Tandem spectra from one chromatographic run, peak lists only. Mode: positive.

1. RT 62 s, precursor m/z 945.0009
598.7858	0.369
670.2043	1.000
676.0027	0.615
696.8696	0.831
728.0879	0.893
769.6163	0.615
780.1033	0.708
818.6675	0.462
927.1479	0.646
931.4069	0.523

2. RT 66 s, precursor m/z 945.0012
274.9330	0.965
569.4282	0.500
610.8358	0.750
627.6939	0.393
779.9088	0.589
783.8042	0.607
785.6161	1.000
790.7677	0.714
849.6420	0.928
908.6133	0.661

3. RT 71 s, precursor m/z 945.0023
135.0002	0.525
320.8983	0.663
455.9325	0.675
563.7294	0.625
588.8825	1.000
644.0187	0.512
722.0109	0.837
725.6197	0.625
792.1170	0.650
806.1539	0.950

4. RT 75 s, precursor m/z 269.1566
97.9927	0.630
129.1053	0.895
134.9411	0.602
136.0126	0.486
136.0773	1.000
152.9507	0.530
174.8886	0.470
182.9382	0.381
230.9289	0.729
239.1549	0.569

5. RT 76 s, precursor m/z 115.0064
96.0091	0.980
97.9966	1.000

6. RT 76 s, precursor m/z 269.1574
100.9922	0.512
129.1021	1.000
136.0787	0.732
191.9428	0.451
203.9566	0.433
213.9618	0.500
216.9415	0.433
238.1333	0.451
239.1479	0.665
249.1545	0.469

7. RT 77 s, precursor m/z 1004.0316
809.8706	0.153
848.6271	0.134
866.2263	0.164
936.5159	0.129
943.9961	1.000
944.1505	0.073
944.9817	0.229
945.0212	0.126
945.9799	0.099
977.6855	0.113

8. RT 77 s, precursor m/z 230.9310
116.9344	0.504
133.9777	0.504
136.0659	0.588
140.9186	0.504
168.9289	1.000
173.9272	0.504
178.9277	0.538
187.9574	0.521
199.9293	0.664
212.9183	0.824

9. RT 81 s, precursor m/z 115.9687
108.1488	0.947
108.7021	1.000

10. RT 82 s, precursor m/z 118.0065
89.9532	0.906
97.9927	0.661
101.9504	1.000

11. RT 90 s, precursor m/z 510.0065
370.8844	0.744
388.8852	1.000
415.4568	0.529
427.8391	0.471
428.8359	0.595
434.8285	0.529
435.8459	0.471
454.8156	0.521
482.8047	0.455
484.3583	0.463

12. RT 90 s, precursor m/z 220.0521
113.9621	0.623
116.9343	0.826
132.0451	0.353
132.9660	0.479
134.9436	1.000
158.9688	0.353
165.9417	0.419
167.9087	0.365
186.9261	0.389
216.9766	0.413

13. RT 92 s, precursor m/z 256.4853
129.1030	0.578
152.9518	0.358
161.0095	0.677
170.9656	0.401
213.9245	0.809
214.9206	0.401
218.9390	0.422
235.9431	0.330
236.9480	1.000
252.9545	0.454

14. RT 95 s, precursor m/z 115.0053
97.9336	0.738
97.9553	0.885
97.9931	1.000

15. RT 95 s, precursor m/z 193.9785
116.0602	0.326
116.9335	0.785
124.9461	0.304
128.9644	0.348
134.9007	0.381
134.9407	1.000
140.9609	0.608
156.9647	0.315
158.9688	0.326
168.9236	0.304

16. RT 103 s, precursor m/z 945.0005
681.9457	0.753
704.7884	0.753
713.7245	0.852
744.6620	0.667
758.3067	0.518
761.0384	0.531
782.8740	0.469
792.7333	0.469
793.6077	0.728
806.3008	1.000

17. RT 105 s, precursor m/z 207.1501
93.0371	0.441
95.0520	0.447
101.9484	0.478
115.9701	0.472
121.0292	1.000
140.9589	0.696
158.9742	0.410
174.9860	0.689
176.9814	0.702
194.9878	0.404

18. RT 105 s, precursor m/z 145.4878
88.9547	0.757
97.9586	0.350
106.0039	0.365
106.9641	0.483
115.9687	0.468
122.0224	0.483
124.9732	0.373
133.9801	1.000
134.9416	0.430
142.9869	0.506

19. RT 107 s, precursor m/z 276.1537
134.9419	0.713
162.9361	0.683
173.9345	0.469
181.9489	0.518
192.9422	0.591
194.9906	1.000
198.9606	0.573
212.9431	0.579
216.9718	0.518
248.9378	0.744

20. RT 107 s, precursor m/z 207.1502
116.9313	0.622
122.9534	0.407
122.9588	0.450
138.9645	1.000
150.9182	0.436
152.9533	0.464
158.9694	0.579
168.9651	0.500
175.9456	0.421
176.9845	0.807

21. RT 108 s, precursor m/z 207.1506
97.9907	0.486
118.0670	0.457
120.9841	0.420
129.9608	0.420
134.9770	0.486
138.9669	0.507
140.9593	1.000
143.9255	0.449
157.9316	0.587
166.9739	0.457

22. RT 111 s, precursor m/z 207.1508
107.0752	0.558
122.0961	0.908
123.0828	0.600
123.0998	0.567
126.9544	0.575
132.0839	0.650
150.0979	0.567
158.9702	1.000
176.9867	0.725
187.9492	0.608

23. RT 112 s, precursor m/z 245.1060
121.9697	0.568
177.8939	0.536
183.9517	0.624
184.9757	0.520
199.9293	0.872
200.9465	0.904
201.9719	0.624
221.9216	1.000
222.9350	0.608
239.9334	0.576

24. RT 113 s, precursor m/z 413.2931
207.1511	1.000
208.1533	0.279
292.9007	0.204
302.8315	0.185
312.9239	0.190
314.8571	0.262
334.8669	0.249
338.9203	0.269
368.8903	0.227
370.8784	0.269

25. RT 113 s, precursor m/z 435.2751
224.9521	0.164
229.1299	1.000
230.1344	0.228
247.1449	0.159
258.9113	0.194
262.8781	0.164
286.8703	0.174
309.8609	0.156
315.8239	0.217
328.8895	0.199

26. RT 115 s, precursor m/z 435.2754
229.1313	1.000
230.1437	0.492
244.9316	0.252
296.8799	0.285
349.0225	0.277
351.8241	0.256
356.8441	0.318
365.3912	0.264
373.9317	0.302
404.8814	0.331

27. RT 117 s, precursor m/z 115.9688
97.9907	0.661
110.9714	1.000

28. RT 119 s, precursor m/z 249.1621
134.9400	0.928
163.9582	0.667
167.9087	0.567
172.9150	0.658
178.9467	0.585
191.9263	0.648
194.9109	1.000
221.9356	0.577
230.9284	0.577
232.9653	0.703

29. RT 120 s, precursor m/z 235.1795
96.9964	0.493
173.9582	0.500
174.9676	1.000
188.9757	0.500
195.9145	0.662
200.9262	0.588
200.9581	0.529
202.9489	0.537
216.9369	0.787
218.9356	1.000

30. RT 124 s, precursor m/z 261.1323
97.9572	0.536
106.9635	0.540
124.9728	0.598
135.9740	0.362
192.9644	0.353
194.9210	0.362
200.9305	0.487
213.9394	0.379
234.9553	0.393
236.9505	1.000

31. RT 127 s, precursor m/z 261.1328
97.9947	0.351
115.9680	0.716
133.9802	0.670
142.9845	1.000
160.8891	0.361
181.9167	0.351
198.9317	0.855
200.9275	0.866
236.9465	0.649
254.9608	0.345

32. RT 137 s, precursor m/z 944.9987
655.7435	0.623
658.0848	0.651
683.6619	0.406
693.7734	0.547
743.1964	0.500
773.4085	1.000
785.2145	0.481
811.6671	0.566
918.5085	0.358
945.0084	0.934

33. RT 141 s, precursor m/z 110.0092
97.9934	1.000
98.0735	0.222
100.9582	0.611
101.9585	0.542

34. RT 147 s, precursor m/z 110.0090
80.3342	0.167
97.9927	1.000
100.9522	0.972

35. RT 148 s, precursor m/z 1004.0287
203.0510	0.182
340.4095	0.167
495.8134	0.156
749.7214	0.190
833.6030	0.129
874.6169	0.129
944.0085	1.000
944.1444	0.125
945.0048	0.354
945.9860	0.125

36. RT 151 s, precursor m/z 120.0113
74.8462	0.043
102.9536	0.374
116.9301	1.000

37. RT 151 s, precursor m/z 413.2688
273.8978	0.631
274.9033	0.729
292.9038	0.874
294.9064	0.703
314.8575	0.766
316.8477	0.712
332.8575	0.676
338.9179	0.847
352.8715	0.667
368.8882	1.000

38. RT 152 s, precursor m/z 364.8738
141.1006	0.463
147.1097	0.670
199.1077	1.000
227.1033	0.419
244.1670	0.956
264.8533	0.389
280.8983	0.335
283.1912	0.379
305.8661	0.635
315.1939	0.360

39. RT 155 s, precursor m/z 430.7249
171.1124	0.515
199.1001	0.604
201.1215	0.515
294.9027	0.527
312.9220	0.639
313.9134	0.580
326.8545	0.491
330.9233	0.574
363.1805	0.503
380.2027	1.000

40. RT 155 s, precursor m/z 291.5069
120.0780	0.546
127.0522	0.730
129.1012	1.000
167.9268	0.533
169.1282	0.559
226.1542	0.730
228.1853	0.822
235.0866	0.895
269.9182	0.829
289.9019	0.526

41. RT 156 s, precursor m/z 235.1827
107.9419	0.684
119.0856	0.623
132.9064	0.684
158.9250	0.702
177.9152	0.754
191.9401	0.623
193.9665	0.763
198.9204	0.754
200.9276	1.000
212.9198	0.869

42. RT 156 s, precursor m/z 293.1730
115.0887	0.357
155.1156	0.344
157.1081	0.589
169.1297	0.382
211.1576	1.000
228.8952	0.414
252.9259	0.395
256.1803	0.366
270.9218	0.341
273.2022	0.433

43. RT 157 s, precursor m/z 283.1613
136.0734	0.669
148.0760	0.573
172.8941	0.661
203.9149	1.000
234.9500	0.581
235.0477	0.548
236.9003	0.774
251.9077	0.823
263.9188	0.629
269.9230	0.855

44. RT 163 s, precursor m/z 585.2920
99.0694	0.427
127.0867	0.420
155.0817	0.968
201.1271	0.465
252.1385	1.000
323.2032	0.471
351.2012	0.516
461.7986	0.458
477.2539	0.433
528.2597	0.644

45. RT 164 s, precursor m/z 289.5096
110.0748	0.347
116.0709	0.449
129.1016	1.000
136.0739	0.673
152.0759	0.298
152.1049	0.298
206.0882	0.583
228.8855	0.420
245.8950	0.331
264.9181	0.347

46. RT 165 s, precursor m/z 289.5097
129.1025	1.000
130.1006	0.372
175.1205	0.441
194.9072	0.231
221.9326	0.279
225.1327	0.234
230.9312	0.245
248.9253	0.228
250.9412	0.324
261.1096	0.248

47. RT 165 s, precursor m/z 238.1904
86.0951	0.127
87.1007	0.235
145.0882	0.063
168.9781	0.047
173.9372	0.057
200.9305	0.064
209.9575	0.049
218.9295	0.065
235.1756	0.047
236.1865	1.000

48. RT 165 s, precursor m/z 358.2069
110.0728	0.680
129.1017	1.000
195.0768	0.490
209.1042	0.876
212.1375	0.438
216.1024	0.471
270.1231	0.438
307.1204	0.438
330.3793	0.516
342.0307	0.458

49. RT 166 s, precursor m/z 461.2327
173.0928	0.946
175.0738	0.563
201.0887	1.000
213.0894	0.455
270.1546	0.503
333.9193	0.485
352.1453	0.545
396.2294	0.473
406.7088	0.467
452.2175	0.509

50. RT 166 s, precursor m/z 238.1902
86.0985	0.967
108.0867	0.524
134.0986	0.475
135.1035	0.976
144.0831	0.484
165.9058	0.508
173.1061	0.574
185.9084	0.500
200.9270	1.000
220.9730	0.524

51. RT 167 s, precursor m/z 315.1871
110.0734	0.388
205.9225	0.251
214.9189	0.328
249.0352	0.261
249.0948	0.348
257.1650	1.000
258.9017	0.458
273.8925	0.314
278.9036	0.294
283.8899	0.258

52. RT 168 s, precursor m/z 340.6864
110.0707	0.307
120.0809	1.000
172.0733	0.290
207.1133	0.961
227.0735	0.286
266.1342	0.297
299.9097	0.279
309.1256	0.307
315.0905	0.276
321.9116	0.314

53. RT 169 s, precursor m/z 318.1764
110.0718	0.824
129.1022	0.739
138.0651	0.549
142.0573	0.588
173.1328	0.601
215.9138	0.484
235.1239	0.477
238.0474	0.471
257.1671	1.000
260.1521	0.503

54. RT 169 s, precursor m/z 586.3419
147.1139	0.394
276.1090	0.410
389.1385	0.443
389.7198	0.426
413.2368	0.394
428.2591	0.421
436.7496	0.536
490.6553	0.383
527.9226	0.388
586.3425	1.000

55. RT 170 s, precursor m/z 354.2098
129.1015	0.451
130.0584	0.361
136.0748	1.000
207.1118	0.816
224.1082	0.261
240.1395	0.515
279.0435	0.311
312.9215	0.284
328.2143	0.298
338.2025	0.268

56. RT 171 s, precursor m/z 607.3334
186.0903	0.275
189.0875	0.657
203.1123	0.271
259.0714	0.313
270.1465	1.000
271.9251	0.288
288.1533	0.361
426.2475	0.288
439.1553	0.275
503.7820	0.352

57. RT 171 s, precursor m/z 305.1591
110.0729	1.000
143.9959	0.518
209.9575	0.482
215.8992	0.496
221.9326	0.730
227.8877	0.525
245.8964	0.730
251.9132	0.610
263.9059	0.624
305.1617	0.496

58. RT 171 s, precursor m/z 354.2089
116.0730	0.467
129.1032	0.582
136.0757	0.721
264.1186	0.612
295.0920	0.703
295.9274	0.515
312.9158	1.000
318.8871	0.491
330.9260	0.909
345.2478	0.582

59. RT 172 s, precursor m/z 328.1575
129.1060	1.000
173.1244	0.724
201.1257	0.809
229.1535	0.585
232.9319	0.505
243.0819	0.388
244.9192	0.569
263.1266	0.404
281.1168	0.378
293.1164	0.426

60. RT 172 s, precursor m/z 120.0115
116.9318	1.000

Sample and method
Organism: Homo sapiens
MS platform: maXis
Preparation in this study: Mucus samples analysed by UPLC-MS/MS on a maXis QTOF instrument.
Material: sinus mucus
Study: CF sinusitis samples
Accession: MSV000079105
